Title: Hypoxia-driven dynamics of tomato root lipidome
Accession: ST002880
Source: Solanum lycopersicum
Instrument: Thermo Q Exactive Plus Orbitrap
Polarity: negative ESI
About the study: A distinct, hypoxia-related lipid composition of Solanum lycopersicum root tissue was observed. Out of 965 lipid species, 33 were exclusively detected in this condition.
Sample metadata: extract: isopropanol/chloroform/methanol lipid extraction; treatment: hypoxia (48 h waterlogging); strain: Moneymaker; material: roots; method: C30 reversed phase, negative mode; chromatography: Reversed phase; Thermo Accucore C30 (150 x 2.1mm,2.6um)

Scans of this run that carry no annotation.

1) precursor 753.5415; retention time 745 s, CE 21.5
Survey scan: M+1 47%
ions = [(74.058, 5), (78.958, 7), (152.995, 9), (241.217, 17), (288.292, 11), (377.210, 59), (395.220, 15), (424.285, 15), (666.509, 100), (753.541, 33)]

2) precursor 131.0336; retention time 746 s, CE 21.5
ions = [(50.906, 28), (87.044, 98), (99.924, 68), (113.925, 100), (131.033, 51)]

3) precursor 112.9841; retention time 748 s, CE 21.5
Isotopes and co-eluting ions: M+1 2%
ions = [(68.994, 100), (112.984, 11)]

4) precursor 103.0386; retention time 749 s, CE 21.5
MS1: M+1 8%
ions = [(57.033, 100), (59.049, 44), (70.931, 30), (70.935, 70), (103.039, 49)]

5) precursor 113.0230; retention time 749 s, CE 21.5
ions = [(68.994, 100)]

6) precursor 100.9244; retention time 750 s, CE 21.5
ions = [(53.071, 3), (74.045, 4), (100.925, 100)]

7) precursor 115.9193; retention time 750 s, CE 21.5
ions = [(99.924, 10), (115.919, 100)]

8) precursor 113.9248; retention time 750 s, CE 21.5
ions = [(68.994, 100), (69.998, 96), (97.930, 14), (113.925, 90)]

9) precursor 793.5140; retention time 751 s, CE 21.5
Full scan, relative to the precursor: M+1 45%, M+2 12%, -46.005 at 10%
ions = [(233.094, 2), (395.445, 2), (724.426, 3), (793.515, 100)]

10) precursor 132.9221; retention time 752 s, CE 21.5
ions = [(100.932, 5), (115.919, 100), (132.922, 20)]

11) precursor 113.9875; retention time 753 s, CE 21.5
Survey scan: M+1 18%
ions = [(68.994, 100), (69.998, 91), (70.892, 9), (70.896, 9), (97.930, 11), (113.988, 16)]

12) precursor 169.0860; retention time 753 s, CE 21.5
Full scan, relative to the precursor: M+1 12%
ions = [(59.091, 5), (71.049, 10), (125.096, 100), (169.086, 37)]

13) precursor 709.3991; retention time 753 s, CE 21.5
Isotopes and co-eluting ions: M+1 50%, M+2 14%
ions = [(70.934, 10), (70.938, 10), (100.932, 22), (115.919, 46), (152.994, 8), (158.974, 100), (279.232, 12), (293.249, 8), (415.223, 17), (429.241, 13), (447.247, 4), (703.640, 4)]

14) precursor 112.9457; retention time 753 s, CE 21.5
ions = [(68.994, 100)]

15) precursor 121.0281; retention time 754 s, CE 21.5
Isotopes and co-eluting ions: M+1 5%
ions = [(70.022, 2), (76.967, 2), (82.939, 2), (121.028, 100)]

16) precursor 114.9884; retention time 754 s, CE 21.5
ions = [(68.994, 45), (97.930, 13), (99.924, 100)]

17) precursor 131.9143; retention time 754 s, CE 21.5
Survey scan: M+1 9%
ions = [(97.265, 7), (99.924, 12), (100.932, 7), (115.919, 100)]

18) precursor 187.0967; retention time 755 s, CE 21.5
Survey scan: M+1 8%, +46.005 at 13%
ions = [(63.088, 3), (125.096, 44), (142.897, 8), (143.898, 7), (158.892, 14), (159.893, 12), (187.097, 100)]

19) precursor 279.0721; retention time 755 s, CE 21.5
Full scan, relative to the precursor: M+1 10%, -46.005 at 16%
ions = [(57.020, 22), (98.856, 22), (105.981, 23), (129.018, 100), (243.067, 25)]

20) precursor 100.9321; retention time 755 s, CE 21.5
ions = [(86.774, 1), (97.267, 3), (100.932, 100)]

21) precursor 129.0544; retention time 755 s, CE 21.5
ions = [(51.887, 16), (61.320, 17), (68.819, 16), (70.825, 100), (85.028, 45), (87.967, 21)]

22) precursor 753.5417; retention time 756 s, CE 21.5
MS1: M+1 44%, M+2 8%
ions = [(78.957, 7), (152.995, 5), (205.209, 4), (241.218, 19), (280.235, 6), (288.291, 9), (377.209, 46), (395.220, 10), (424.286, 16), (666.508, 100), (690.728, 5), (753.542, 33)]

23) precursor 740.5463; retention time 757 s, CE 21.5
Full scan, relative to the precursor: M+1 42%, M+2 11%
ions = [(152.995, 6), (241.217, 21), (288.292, 54), (377.210, 4), (451.248, 2), (469.256, 3), (740.546, 100)]

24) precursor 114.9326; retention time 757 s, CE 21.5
ions = [(68.994, 43), (97.930, 12), (99.924, 64), (114.933, 100)]

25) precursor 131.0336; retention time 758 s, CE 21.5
ions = [(85.064, 19), (87.044, 43), (99.924, 31), (113.925, 100), (131.033, 26)]

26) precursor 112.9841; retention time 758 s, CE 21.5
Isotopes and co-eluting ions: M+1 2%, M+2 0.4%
ions = [(68.994, 100), (112.984, 9)]

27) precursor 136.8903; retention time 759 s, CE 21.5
ions = [(71.055, 16), (71.059, 7), (93.033, 17), (93.044, 11), (128.101, 5), (136.890, 100)]

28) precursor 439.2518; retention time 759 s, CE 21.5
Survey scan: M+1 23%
ions = [(97.045, 3), (116.927, 4), (149.028, 4), (439.252, 100)]

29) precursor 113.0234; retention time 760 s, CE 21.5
ions = [(68.994, 100)]

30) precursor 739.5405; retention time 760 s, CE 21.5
ions = [(152.995, 5), (200.820, 3), (234.085, 3), (241.217, 20), (279.233, 30), (280.236, 23), (281.248, 5), (287.286, 46), (288.294, 15), (377.207, 5), (428.841, 3), (469.256, 3), (477.277, 3), (739.538, 100)]
